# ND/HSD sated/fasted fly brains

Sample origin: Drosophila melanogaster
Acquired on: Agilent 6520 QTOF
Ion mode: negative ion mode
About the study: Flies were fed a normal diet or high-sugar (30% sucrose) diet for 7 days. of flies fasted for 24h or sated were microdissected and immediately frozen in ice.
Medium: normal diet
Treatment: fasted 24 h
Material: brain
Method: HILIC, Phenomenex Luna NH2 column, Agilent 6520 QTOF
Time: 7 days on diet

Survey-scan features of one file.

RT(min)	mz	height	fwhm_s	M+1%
12.96	162.961	7.0e2	35	-
12.96	193.053	6.4e2	31	-
12.98	344.867	8.4e2	22	-
13.00	94.981	1.5e3	65	-
13.00	594.779	6.7e2	15	-
13.01	354.863	8.0e2	9	-
13.01	428.845	6.3e2	11	-
13.03	310.880	1.3e3	20	-
13.03	230.923	1.0e3	17	-
13.05	310.930	1.3e3	20	-
13.05	244.904	9.8e2	20	-
13.05	336.906	9.6e2	18	-
13.06	217.006	8.0e2	12	-
13.08	152.938	8.8e2	8	-
13.08	216.921	6.3e2	13	-
13.10	416.840	1.1e3	22	-
13.11	350.868	1.3e3	42	-
13.11	354.855	7.5e2	14	-
13.15	238.955	8.3e2	17	-
13.15	198.910	6.9e2	11	-
13.15	233.928	6.4e2	6	-
13.18	223.019	1.3e3	20	-
13.18	178.982	7.7e2	27	-
13.20	254.904	1.1e3	11	-
13.21	176.927	1.3e3	25	-
13.21	880.028	9.3e2	10	42
13.23	310.881	1.5e3	11	-
13.25	124.963	7.7e2	18	-
13.28	220.941	7.8e2	22	-
13.28	285.100	6.5e2	26	-
13.30	238.899	9.1e2	27	-
13.30	258.982	8.6e2	7	-
13.31	152.937	1.2e3	9	-
13.33	171.138	9.6e2	35	-
13.33	156.986	9.1e2	18	-
13.33	358.944	6.3e2	20	-
13.35	230.921	1.1e3	40	-
13.35	234.919	8.3e2	7	-
13.36	416.844	7.8e2	20	-
13.38	262.951	1.0e3	19	-
13.40	246.900	1.1e3	32	-
13.40	283.265	9.6e2	52	-
13.40	336.903	8.8e2	34	-
13.40	214.933	8.7e2	10	-
13.40	354.858	7.6e2	26	-
13.41	174.956	1.2e3	22	-
13.43	176.042	9.9e2	9	-
13.43	416.839	6.8e2	18	-
13.43	280.965	6.8e2	9	-
13.45	292.897	1.0e3	10	-
13.50	270.933	1.1e3	31	-
13.50	171.141	1.0e3	6	-
13.50	235.180	7.7e2	12	-
13.50	247.044	6.8e2	11	-
13.51	258.921	7.6e2	24	-
13.51	158.949	6.9e2	7	-
13.51	198.913	6.4e2	15	-
13.53	174.951	1.2e3	6	-
13.55	310.885	1.3e3	7	-
13.56	181.005	8.3e2	23	-
13.61	244.906	1.2e3	55	-
13.61	155.946	8.9e2	58	-
13.65	238.898	6.6e2	15	-
13.70	292.894	1.1e3	10	-
13.71	310.881	1.2e3	15	-
13.71	255.107	7.4e2	8	-
13.73	132.936	9.4e2	10	-
13.78	255.233	1.7e3	88	-
13.78	302.148	7.5e2	15	-
13.78	314.926	7.0e2	29	-
13.78	262.873	6.4e2	14	-
13.81	214.926	8.7e2	14	-
13.81	234.920	7.4e2	17	-
13.83	254.906	9.8e2	20	-
13.83	246.898	8.6e2	37	-
13.83	220.891	6.3e2	16	-
13.86	258.920	1.1e3	11	-
13.86	352.869	6.3e2	9	-
13.90	983.994	8.2e2	11	-
13.95	174.954	1.9e3	9	-
13.95	176.928	1.6e3	71	-
13.95	310.886	1.2e3	26	-
13.95	178.058	9.0e2	27	-
13.95	121.029	8.7e2	49	-
13.95	285.100	7.6e2	32	-
13.98	217.002	1.1e3	39	-
13.98	180.945	7.1e2	12	-
14.00	230.917	9.8e2	18	-
14.00	233.048	7.7e2	20	-
14.00	235.181	7.5e2	7	-
14.00	352.861	7.5e2	9	-
14.01	195.081	1.6e3	9	-
14.01	220.888	1.1e3	9	-
14.01	238.901	9.1e2	33	-
14.01	255.106	8.2e2	20	-
14.01	231.062	6.4e2	36	-
14.03	292.893	1.6e3	8	-
14.03	993.000	1.1e3	17	103
14.03	174.105	9.9e2	20	-
14.03	129.092	6.7e2	31	-
